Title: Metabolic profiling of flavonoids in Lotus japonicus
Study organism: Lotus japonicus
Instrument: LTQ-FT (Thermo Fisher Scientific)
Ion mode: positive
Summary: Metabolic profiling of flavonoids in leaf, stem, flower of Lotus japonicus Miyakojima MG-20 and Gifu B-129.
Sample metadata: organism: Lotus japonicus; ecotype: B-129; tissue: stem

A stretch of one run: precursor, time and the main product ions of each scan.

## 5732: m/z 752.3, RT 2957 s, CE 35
strong (>30%): 275.2 293.1 311.0 505.1 523.1 541.1 717.0
medium (5-30%): 239.1 487.0 558.8 581.1 699.1 707.2 716.4 716.6 733.0 733.3 735.0

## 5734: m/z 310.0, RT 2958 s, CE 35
strong (>30%): 245.9 267.8 281.9
medium (5-30%): 177.0 201.8 203.9 209.1 210.0 244.0 244.9 246.9 266.8 268.8 280.9 282.9
weak (<5%): 174.9 179.9 207.9

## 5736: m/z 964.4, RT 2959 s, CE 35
strong (>30%): 655.3 784.2 802.2 803.2 946.2
medium (5-30%): 637.1 637.3 638.3 656.3 766.2 766.4 767.3 785.2 816.9 817.2 818.2 877.7 947.2

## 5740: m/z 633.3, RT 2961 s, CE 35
strong (>30%): 510.1 601.1 602.1
medium (5-30%): 460.1 478.1 511.1 589.2
weak (<5%): 287.0 369.1 399.0 399.2 461.1 479.1 492.1 498.0 590.2 599.1 600.1

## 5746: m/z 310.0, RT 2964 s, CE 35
strong (>30%): 246.0 267.9 281.9
medium (5-30%): 176.8 201.9 204.0 208.0 209.0 244.0 245.0 246.9 266.9 268.9 281.0 282.6 282.9
weak (<5%): 202.9 211.0

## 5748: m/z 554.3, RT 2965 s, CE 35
strong (>30%): 288.9 518.9 536.8
medium (5-30%): 271.0 457.1 500.6 500.9 533.6 538.2
weak (<5%): 473.5 480.5 536.1 538.4 539.0 541.7 542.8 543.5 547.2

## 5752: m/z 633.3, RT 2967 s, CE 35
strong (>30%): 510.1 601.1 602.1
medium (5-30%): 460.1 511.1
weak (<5%): 287.0 461.0 461.2 464.9 466.1 478.0 478.3 479.2 480.0 492.1 583.3 589.1 599.2

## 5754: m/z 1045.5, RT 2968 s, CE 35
strong (>30%): 421.3 439.1 525.1 597.0 597.2 718.8 898.9
medium (5-30%): 543.0 543.3 701.0 701.2 706.7 706.9 718.3 736.8 864.8 882.8 883.2

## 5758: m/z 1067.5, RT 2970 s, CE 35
strong (>30%): 507.1 1023.4 1024.4
medium (5-30%): 331.1 508.1
weak (<5%): 415.0 427.1 445.0 445.2 489.0 507.9 963.3 995.7 1025.2 1025.5 1037.5 1038.4 1038.6

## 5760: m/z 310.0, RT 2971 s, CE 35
strong (>30%): 245.9 267.9 281.9
medium (5-30%): 176.9 201.8 203.8 204.0 209.0 239.9 244.0 245.0 246.9 266.8 268.9 281.0 282.9
weak (<5%): 208.0 211.0

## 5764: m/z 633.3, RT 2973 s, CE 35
strong (>30%): 601.1 602.1
medium (5-30%): 460.1 510.0 511.1
weak (<5%): 287.1 371.0 399.0 461.1 478.1 542.1 549.1 556.9 557.0 585.9 600.2

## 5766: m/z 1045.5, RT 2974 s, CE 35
strong (>30%): 421.2 439.2 597.1 718.8 898.9
medium (5-30%): 403.3 457.1 524.8 525.2 542.7 543.1 579.1 615.2 700.9 706.9 736.7 737.0 882.9

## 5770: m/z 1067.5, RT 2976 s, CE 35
strong (>30%): 1023.4 1024.4
medium (5-30%): 445.1 507.1 508.1 963.5 1025.4
weak (<5%): 331.0 415.1 427.0 489.0 863.6 877.5 911.2 921.0 921.2 964.4 992.4

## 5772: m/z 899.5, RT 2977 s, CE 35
strong (>30%): 421.3 439.1 525.1 597.2
medium (5-30%): 381.3 543.1 579.2 579.4 598.0 598.3 615.3 682.9 701.0 701.2 718.4 718.9 721.2 765.9

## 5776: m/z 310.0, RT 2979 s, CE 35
strong (>30%): 244.0 245.9 267.8 281.9
medium (5-30%): 176.9 201.8 202.9 203.9 207.8 208.0 209.0 211.0 244.9 246.9 266.9 268.9 280.9 283.0

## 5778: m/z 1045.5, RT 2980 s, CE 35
strong (>30%): 439.1 597.1 718.8 899.0
medium (5-30%): 403.3 421.2 457.2 525.1 543.1 579.1 579.3 682.8 683.1 701.0 707.0 718.3 736.8 882.8

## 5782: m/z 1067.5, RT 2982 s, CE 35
strong (>30%): 1023.4 1024.4
medium (5-30%): 507.0 905.3 1025.4
weak (<5%): 331.1 427.1 445.1 489.0 877.3 932.1 949.4 949.5 963.2 963.5 995.5 1025.1 1047.1

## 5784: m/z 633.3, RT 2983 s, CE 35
strong (>30%): 510.1 601.1 602.1
medium (5-30%): 511.2
weak (<5%): 287.0 369.3 371.1 460.2 461.1 478.0 478.2 479.0 542.2 599.0 599.2 600.0 612.6

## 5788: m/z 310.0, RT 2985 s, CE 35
strong (>30%): 243.9 246.0 267.9 281.9
medium (5-30%): 176.9 201.9 203.9 208.9 211.0 239.9 245.0 247.0 266.8 268.9 280.9 282.9
weak (<5%): 202.9 208.0

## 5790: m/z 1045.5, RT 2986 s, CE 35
strong (>30%): 439.2 597.1 718.8 899.0
medium (5-30%): 421.2 457.1 525.1 542.7 543.1 579.2 683.1 701.0 701.2 706.9 736.8 882.9 1022.9
weak (<5%): 381.2

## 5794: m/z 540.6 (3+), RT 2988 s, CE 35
strong (>30%): 736.3 736.7
medium (5-30%): 491.3 497.7 509.5 509.8 525.3 525.6 525.9 737.3 737.8
weak (<5%): 404.7 498.3 510.2 582.6 679.7 680.3 808.3

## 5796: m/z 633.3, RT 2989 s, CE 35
strong (>30%): 601.1 602.1
medium (5-30%): 510.1
weak (<5%): 460.1 478.1 511.1 599.3 600.2

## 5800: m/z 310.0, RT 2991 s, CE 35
strong (>30%): 243.9 246.0 267.8 281.9
medium (5-30%): 177.0 201.9 202.9 203.9 208.0 209.0 210.1 245.0 247.0 266.7 266.9 280.9 282.9
weak (<5%): 268.8

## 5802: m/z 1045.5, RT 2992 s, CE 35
strong (>30%): 421.3 439.1 597.0 597.3 718.7 899.0
medium (5-30%): 439.4 525.1 542.8 700.9 701.2 707.0 719.2 736.9 881.7 882.9 1026.4 1029.9

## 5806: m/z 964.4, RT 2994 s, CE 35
strong (>30%): 637.1 637.4 655.3 784.2 785.1 802.2 803.1 803.3 946.2
medium (5-30%): 638.2 656.2 738.4 766.0 766.2 785.3 817.1 947.2 948.0

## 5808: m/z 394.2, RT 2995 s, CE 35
strong (>30%): 248.8
medium (5-30%): 126.9 230.9 249.9 341.0 358.7 359.0
weak (<5%): 144.9 213.0 231.9 237.1 249.6 265.8 266.0 266.7 283.9 323.0 375.8

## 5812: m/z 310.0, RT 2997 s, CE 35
strong (>30%): 243.9 245.9 246.1 267.8 281.9
medium (5-30%): 176.9 201.9 202.8 203.8 208.1 208.9 210.0 245.0 247.0 266.8 281.0 282.8 283.0

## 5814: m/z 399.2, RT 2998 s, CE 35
strong (>30%): 287.0 355.1
medium (5-30%): 243.0 288.0 356.1
weak (<5%): 226.8 227.0 243.8 244.0 244.9 271.1 288.7 289.0 290.1 313.1 337.0 337.2 380.0

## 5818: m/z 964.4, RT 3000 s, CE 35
strong (>30%): 637.2 655.3 784.3 785.2 785.4 802.2 803.2 946.2 947.2
medium (5-30%): 638.2 656.2 766.2 766.4 817.2 903.0 916.9 934.9 944.7

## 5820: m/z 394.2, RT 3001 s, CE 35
strong (>30%): 248.9
medium (5-30%): 230.8 249.9 284.0 358.6 365.1 375.0 384.5
weak (<5%): 231.3 309.0 322.8 340.9 359.0 361.2 361.9 375.7 376.6 381.3

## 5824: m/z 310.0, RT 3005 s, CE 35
strong (>30%): 243.9 245.9 267.8 281.9
medium (5-30%): 176.9 201.9 202.9 203.8 208.1 209.0 210.0 244.9 246.9 266.8 268.8 280.9 282.9
weak (<5%): 211.0

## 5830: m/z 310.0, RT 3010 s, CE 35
strong (>30%): 246.0 267.9 281.9
medium (5-30%): 174.9 176.9 201.9 203.8 209.0 211.0 244.0 244.9 246.9 266.7 266.9 268.7 280.9 283.0
weak (<5%): 210.1

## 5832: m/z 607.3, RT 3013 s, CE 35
strong (>30%): 395.2
medium (5-30%): 363.1 396.1 397.1 448.1
weak (<5%): 195.0 227.1 265.1 364.0 365.1 368.0 436.1 436.3 575.2 577.1 577.3 591.0 591.2

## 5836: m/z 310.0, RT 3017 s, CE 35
strong (>30%): 244.0 246.0 267.9 281.9
medium (5-30%): 175.0 176.8 201.9 202.9 203.9 208.0 209.0 210.0 245.0 247.0 266.8 268.9 280.9 282.9

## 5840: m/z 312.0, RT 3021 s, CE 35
strong (>30%): 203.9 246.0 247.0 247.9 269.8 282.9 283.9
medium (5-30%): 176.9 204.8 205.9 209.0 210.0 211.0 245.0 248.8 249.0 268.9 285.1

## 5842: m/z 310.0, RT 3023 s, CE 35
strong (>30%): 244.0 246.0 267.9 281.9
medium (5-30%): 174.9 176.7 176.9 201.9 202.9 203.9 208.0 209.0 245.0 247.0 266.9 280.9 282.9
weak (<5%): 210.0

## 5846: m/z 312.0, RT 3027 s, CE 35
strong (>30%): 245.9 246.9 247.9 269.8 282.9 283.9
medium (5-30%): 178.8 203.9 204.9 205.9 210.0 211.0 241.8 245.0 249.0 268.8 284.9 285.1

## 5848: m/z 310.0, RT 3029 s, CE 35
strong (>30%): 244.0 246.0 267.9 281.9
medium (5-30%): 176.9 179.9 201.9 203.8 207.9 209.0 210.0 244.9 245.1 246.9 266.9 268.8 280.9 282.9

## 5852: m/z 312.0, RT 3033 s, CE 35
strong (>30%): 245.9 247.0 247.9 269.9 282.9 283.9
medium (5-30%): 176.9 203.9 204.9 205.8 209.9 210.2 210.9 237.0 245.0 248.9 268.9 284.9

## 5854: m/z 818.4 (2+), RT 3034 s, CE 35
strong (>30%): 439.8 679.7 680.3 680.8 736.1 736.7 744.6 777.8 786.3 786.8 1164.5
medium (5-30%): 437.7 441.8 708.3 715.2 744.2 745.9 792.2

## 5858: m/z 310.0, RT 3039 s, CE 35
strong (>30%): 244.0 246.0 267.9 281.9
medium (5-30%): 174.9 176.9 201.8 203.9 208.1 209.0 210.1 244.9 246.9 266.9 268.9 280.9 282.9
weak (<5%): 207.8

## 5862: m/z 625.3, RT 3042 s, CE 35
strong (>30%): 395.2 413.2 607.2 608.1 608.3 609.3
medium (5-30%): 380.1 380.9 381.1 396.1 411.1 412.1 414.2 478.2 593.1 606.1 609.0 614.0

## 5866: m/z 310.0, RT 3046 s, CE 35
strong (>30%): 204.0 244.0 246.0 267.9 281.9
medium (5-30%): 176.7 202.0 203.0 207.9 208.9 239.8 245.0 246.9 266.7 268.8 280.7 281.0 282.9

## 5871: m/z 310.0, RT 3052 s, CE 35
strong (>30%): 246.0 267.9 281.9
medium (5-30%): 174.8 176.8 201.9 202.8 203.8 204.2 207.9 209.3 209.9 244.0 245.0 247.0 268.9 280.9 282.9

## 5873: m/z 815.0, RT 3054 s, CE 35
strong (>30%): 437.9 439.8
medium (5-30%): 241.9 340.1 344.0 345.8 438.2 439.4 441.8 531.8 533.8 556.3 619.1 665.3 695.2 796.2 796.5 798.0

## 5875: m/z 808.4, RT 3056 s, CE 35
strong (>30%): 679.8 736.3 780.3
medium (5-30%): 583.3 665.6 665.8 680.2 697.4 722.3 727.9 780.9 781.3 787.8 790.4 791.1 792.1 792.3 792.8

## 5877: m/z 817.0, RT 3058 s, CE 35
strong (>30%): 437.8 439.8 441.8
medium (5-30%): 242.0 343.8 344.0 345.9 347.9 438.7 438.9 440.9 443.9 457.4 459.4 533.9 535.9 619.0 786.4

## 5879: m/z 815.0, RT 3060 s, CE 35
strong (>30%): 437.9 439.9
medium (5-30%): 242.0 243.9 343.8 346.0 438.9 441.0 441.9 455.6 457.5 532.0 533.9 617.1 619.1 796.2
weak (<5%): 455.4 616.9

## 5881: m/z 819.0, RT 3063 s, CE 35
strong (>30%): 439.8 441.8
medium (5-30%): 242.0 343.9 345.9 347.8 348.0 437.9 438.8 440.8 443.0 443.9 457.6 459.5 533.9 535.8 621.0 786.3

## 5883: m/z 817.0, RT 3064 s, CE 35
strong (>30%): 437.9 439.8 441.9
medium (5-30%): 241.9 343.8 345.9 347.9 438.9 440.9 442.7 442.9 531.8 533.8 535.9 619.1
weak (<5%): 457.5 535.7 618.8

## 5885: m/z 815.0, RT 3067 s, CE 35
strong (>30%): 437.9 439.9
medium (5-30%): 242.0 343.9 345.9 347.8 438.9 440.9 441.8 457.5 531.8 532.0 533.7 534.0 618.9
weak (<5%): 244.0 341.9 616.8

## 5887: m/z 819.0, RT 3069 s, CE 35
strong (>30%): 439.9 441.9
medium (5-30%): 242.0 244.0 345.8 346.9 347.9 437.8 439.1 440.9 442.8 443.0 443.9 533.9 535.6 535.9 621.0 786.2

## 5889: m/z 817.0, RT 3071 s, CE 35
strong (>30%): 437.9 439.9 441.9
medium (5-30%): 242.0 244.0 343.9 345.8 347.9 438.8 440.9 457.5 531.8 532.0 533.9 535.8 619.1
weak (<5%): 443.9 457.7

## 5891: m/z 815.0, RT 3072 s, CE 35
strong (>30%): 437.9 439.9
medium (5-30%): 242.0 343.8 346.0 439.0 440.9 441.8 442.0 531.9 533.9 617.1 619.0
weak (<5%): 243.9 341.9 348.0 457.1 457.7

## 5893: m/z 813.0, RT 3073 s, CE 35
strong (>30%): 437.9 439.9 680.7 681.0 737.3 737.8 802.8
medium (5-30%): 343.9 531.8 679.7 680.2 736.3 736.8 738.3 788.7 788.9 802.3 803.3

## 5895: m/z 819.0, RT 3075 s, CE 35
strong (>30%): 439.8 440.9 441.9 442.8 443.9
medium (5-30%): 242.0 343.9 345.9 346.9 347.8 437.9 533.7 533.9 534.9 535.7 536.1 536.8 618.9

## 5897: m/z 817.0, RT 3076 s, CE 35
strong (>30%): 437.9 439.9 441.9
medium (5-30%): 242.0 343.9 345.9 347.8 348.0 438.9 440.9 442.8 443.9 531.7 533.9 535.9
weak (<5%): 341.9 347.0 620.7

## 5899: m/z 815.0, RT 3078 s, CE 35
strong (>30%): 437.9 439.9 441.9
medium (5-30%): 242.0 343.9 345.8 438.8 440.9 531.9 533.9
weak (<5%): 455.3 455.5 455.7 533.0 535.9 617.0 619.0 722.7

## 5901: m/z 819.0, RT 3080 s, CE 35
strong (>30%): 439.8 440.8 441.8
medium (5-30%): 241.9 243.9 344.0 346.0 347.8 437.9 442.9 443.9 533.9 535.0 535.7 536.1 619.0 622.0 722.9

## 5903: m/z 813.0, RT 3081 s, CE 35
strong (>30%): 437.9 439.9 737.3
medium (5-30%): 343.9 438.8 439.0 531.9 666.6 680.2 680.8 681.3 736.3 736.8 738.3 788.7 802.4 802.7 802.9
